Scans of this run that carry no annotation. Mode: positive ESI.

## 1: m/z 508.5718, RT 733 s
**Dominant (over 20%)** 107.091,226.946,256.261,257.264,258.275,268.295,284.295,307.815,373.064,437.227,438.233,441.297,442.299,471.101,505.339,505.513,506.524
**Intermediate (5 to 20%)** 166.160,200.101,237.029,253.133,259.326,265.965,270.975,334.259,341.358,387.128,401.208,417.241,439.145,492.570,505.283

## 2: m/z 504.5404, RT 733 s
**Dominant (over 20%)** 109.098,135.017,158.961,170.092,188.983,200.098,215.030,232.975,232.996,234.990,240.152,256.257,268.298,270.323,279.096,284.301,300.964,320.854,324.899,331.260,331.974,337.132,371.168,411.287,421.210,435.182,437.233,438.151,438.238,441.251,441.290,489.268,501.381,501.522,502.479,502.562

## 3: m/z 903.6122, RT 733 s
**Dominant (over 20%)** 158.966,226.951,283.260,362.924,430.910,634.882,702.867,770.847
**Intermediate (5 to 20%)** 147.068,197.976,216.920,218.920,227.951,243.935,282.056,284.266,294.943,302.981,311.927,314.996,336.931,355.068,392.909,402.006,482.534,498.899,537.899,558.848,629.507,635.871,771.844,824.991,831.830,836.773,838.834,864.685

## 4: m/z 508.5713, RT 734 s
**Dominant (over 20%)** 254.285,256.262,257.262,284.296,441.296,505.516,506.528
**Intermediate (5 to 20%)** 102.093,172.118,195.097,209.041,216.984,218.926,238.262,251.992,285.295,296.333,331.177,340.370,354.371,368.954,371.022,371.162,372.161,373.295,375.008,437.231,439.251,440.144,442.300,451.785,459.219,469.327,469.358,471.103,505.824

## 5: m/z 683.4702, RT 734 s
**Dominant (over 20%)** 59.073,140.067,150.129,173.077,177.127,180.098,226.953,243.938,265.958,269.986,276.919,287.081,297.300,324.888,325.021,326.975,329.246,362.922,405.886,409.079,430.921,469.932,475.943,487.298,488.938,505.269,506.581,613.335,633.428,633.468,644.025,648.943,663.461,680.666,681.411,681.539

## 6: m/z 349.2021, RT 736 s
**Dominant (over 20%)** 120.078,136.078,170.999,197.198,203.139,214.966,222.123,280.987,289.142,309.104,329.181,346.247,347.062,347.128,347.166,347.216,347.255

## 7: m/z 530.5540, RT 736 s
**Dominant (over 20%)** 107.974,158.964,201.110,226.950,240.198,362.929,392.952,528.549
**Intermediate (5 to 20%)** 90.978,120.991,125.057,133.086,150.126,175.953,178.007,256.963,258.925,258.951,283.260,292.253,310.912,333.154,343.269,379.177,386.317,391.340,393.208,395.208,397.736,415.244,431.929,443.319,462.348,499.293,506.571,528.335

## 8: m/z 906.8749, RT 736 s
**Dominant (over 20%)** 226.951,362.925,634.873,702.863,770.842
**Intermediate (5 to 20%)** 158.964,200.952,239.098,294.934,298.024,325.059,342.018,355.060,397.879,401.942,407.956,420.879,428.948,430.144,430.912,469.949,498.896,509.244,566.891,607.808,673.891,676.337,705.878,741.405,770.926,795.008,838.848,839.198,898.767,903.565,904.560

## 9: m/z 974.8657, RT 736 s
**Dominant (over 20%)** 226.951,362.924,430.910,702.861
**Intermediate (5 to 20%)** 135.010,158.964,227.953,231.053,294.936,305.120,333.095,337.150,347.277,354.936,381.098,386.943,391.202,488.884,499.891,566.884,567.898,569.910,589.463,615.259,679.358,703.849,801.520,813.610,837.331,838.835,839.857,903.415,906.819,909.826,911.201,970.935

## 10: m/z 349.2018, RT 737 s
**Dominant (over 20%)** 160.129,183.039,197.202,205.118,232.091,307.944,331.246,347.170,347.318

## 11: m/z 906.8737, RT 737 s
**Dominant (over 20%)** 226.951,362.925,430.914,566.887,702.862
**Intermediate (5 to 20%)** 122.925,173.114,197.970,200.955,203.065,215.162,218.929,283.266,294.939,297.111,311.291,322.232,342.009,352.896,361.024,364.120,401.954,426.207,432.864,438.947,459.025,487.403,498.898,634.875,700.901,741.404,770.849,838.838,840.213,903.565,904.568

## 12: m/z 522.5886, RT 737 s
**Dominant (over 20%)** 95.087,125.021,216.925,226.944,252.263,254.287,254.979,256.271,270.279,271.289,282.310,283.324,284.295,285.302,298.303,320.860,327.346,341.947,350.109,372.177,384.025,431.437,431.767,432.351,453.097,455.309,464.509,478.538,485.799,519.254,519.350,519.830,520.360,520.551,520.577,520.828

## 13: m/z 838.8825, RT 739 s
**Dominant (over 20%)** 226.951,362.925,566.888,634.868
**Intermediate (5 to 20%)** 137.113,149.046,158.963,173.075,176.064,189.093,197.979,228.951,243.939,281.939,294.940,296.343,378.899,379.941,430.916,431.913,437.187,453.144,498.907,554.903,559.290,564.914,567.890,570.928,636.888,636.934,670.842,702.857,753.718,771.487,774.705,837.032

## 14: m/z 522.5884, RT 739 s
**Dominant (over 20%)** 226.957,251.117,254.285,270.275,436.509,438.518,455.282,455.314,455.375,520.307,520.579
**Intermediate (5 to 20%)** 122.093,130.116,207.209,229.247,256.251,260.137,265.739,268.302,270.323,284.297,320.868,365.181,366.132,375.197,377.293,385.931,421.218,427.367,448.255,457.305,465.512,468.410,484.753,519.227,519.372

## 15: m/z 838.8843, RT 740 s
**Dominant (over 20%)** 226.951,566.891
**Intermediate (5 to 20%)** 158.964,173.076,218.923,243.936,245.068,265.955,285.058,298.925,324.988,337.841,347.218,362.924,411.110,430.914,431.919,455.268,465.224,473.926,498.907,508.176,567.886,569.972,584.853,585.522,634.874,637.321,651.902,673.899,701.418,702.861,770.849,773.022,794.897,804.130

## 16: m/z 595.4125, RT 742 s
**Dominant (over 20%)** 149.090,150.122,158.970,159.968,190.148,217.098,226.949,243.159,268.309,279.938,282.318,311.222,315.173,324.314,333.132,355.278,375.177,388.856,434.879,457.305,491.904,492.546,507.338,507.401,525.285,525.827,547.270,550.638,552.422,553.877,554.453,564.347,577.609,577.685,593.274,593.529

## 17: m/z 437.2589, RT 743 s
**Dominant (over 20%)** 162.051,184.888,188.062,196.978,218.070,226.954,232.979,265.136,270.987,301.034,301.214,315.099,319.914,348.309,368.951,369.885,370.084,371.160,372.185,430.883,435.226,435.315
**Intermediate (5 to 20%)** 315.157

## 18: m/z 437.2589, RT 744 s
**Dominant (over 20%)** 149.024,151.028,163.000,185.888,217.090,218.917,226.953,259.961,265.967,270.984,281.104,286.303,299.131,300.964,301.221,330.283,357.137,361.229,369.158,371.157,375.147,399.102,434.174,434.254,434.481,435.214,435.348

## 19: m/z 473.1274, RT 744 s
**Dominant (over 20%)** 286.040,471.104
**Intermediate (5 to 20%)** 85.995,86.939,116.052,129.987,135.001,136.113,137.132,149.024,166.096,167.072,172.114,174.116,175.015,179.975,205.078,217.078,251.733,265.962,266.963,270.977,271.925,282.006,312.832,337.141,364.937,415.281,441.272,470.290,470.387,470.781,471.025,471.291,471.316,471.366

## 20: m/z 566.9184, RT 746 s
**Dominant (over 20%)** 158.963,226.952,294.936,362.926,430.914,431.914,564.605
**Intermediate (5 to 20%)** 88.958,90.978,156.100,185.888,213.143,228.949,231.098,254.286,268.269,282.316,283.273,284.291,285.306,286.304,286.333,298.351,310.313,311.931,338.380,347.244,363.926,497.326,510.555,520.584,522.561,523.562,563.355,563.416,565.325

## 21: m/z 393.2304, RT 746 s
**Dominant (over 20%)** 149.014,158.966,172.978,226.954,231.846,253.878,259.079,259.913,282.963,290.209,310.134,324.989,356.130,377.181,390.204,391.187,391.240

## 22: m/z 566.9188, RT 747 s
**Dominant (over 20%)** 158.964,226.950,284.297,294.938,362.925,430.913,522.557,564.604
**Intermediate (5 to 20%)** 225.249,240.281,241.183,268.295,270.290,273.088,282.313,283.317,295.953,297.159,298.319,352.399,362.251,363.028,427.956,431.915,432.926,492.544,498.901,510.569,520.584,521.589,523.560,532.864,563.331,563.553,565.341,565.394

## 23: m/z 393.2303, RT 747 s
**Dominant (over 20%)** 149.019,158.958,172.107,203.823,226.950,235.121,241.041,247.757,254.878,259.957,326.932,360.322,367.760,391.205,391.293

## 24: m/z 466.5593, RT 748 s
**Dominant (over 20%)** 109.064,122.093,129.988,158.964,172.115,184.888,219.256,226.950,242.278,258.039,259.910,265.962,299.007,312.842,329.976,360.031,362.928,371.160,373.768,379.328,381.113,398.236,419.232,420.328,427.288,427.326,446.214,463.260,463.366,463.788,464.264,464.304,464.540,464.778

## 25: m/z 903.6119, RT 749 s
**Dominant (over 20%)** 226.950,294.940,575.274,702.865
**Intermediate (5 to 20%)** 109.064,158.963,228.961,265.953,277.996,283.265,300.972,311.294,315.099,337.940,362.925,367.031,385.246,420.886,430.912,444.908,447.925,457.832,498.898,533.016,566.891,634.875,635.876,661.298,770.847,771.843,776.417,777.410,805.366,838.866,888.684,899.633

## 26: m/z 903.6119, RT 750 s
**Dominant (over 20%)** 226.950,362.925
**Intermediate (5 to 20%)** 139.045,158.962,167.010,243.940,254.944,283.254,294.946,311.278,326.069,363.932,374.134,376.265,402.960,423.288,430.914,431.160,498.898,518.234,566.881,575.267,576.269,594.305,625.276,634.874,643.530,660.308,661.306,662.321,670.987,702.858,770.857,810.781,871.563,901.638

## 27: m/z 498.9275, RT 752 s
**Dominant (over 20%)** 226.963
**Intermediate (5 to 20%)** 158.973,184.896,227.967,362.945,430.935,455.334,495.591,496.599,496.860,497.288,497.381
**Minor (up to 5%)** 90.979,159.976,185.852,228.968,245.100,270.327,311.941,318.335,357.243,360.980,375.113,408.477,429.190,433.236,434.060,452.508,455.153,457.144,462.284,483.278,496.261,497.099,497.329,497.427

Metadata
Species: Cyanobacteria
Mass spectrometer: maXis
Preparation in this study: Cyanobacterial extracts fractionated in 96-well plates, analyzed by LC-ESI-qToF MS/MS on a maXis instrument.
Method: LC-ESI-qToF MS/MS, maXis
Project: Cyanobacteria
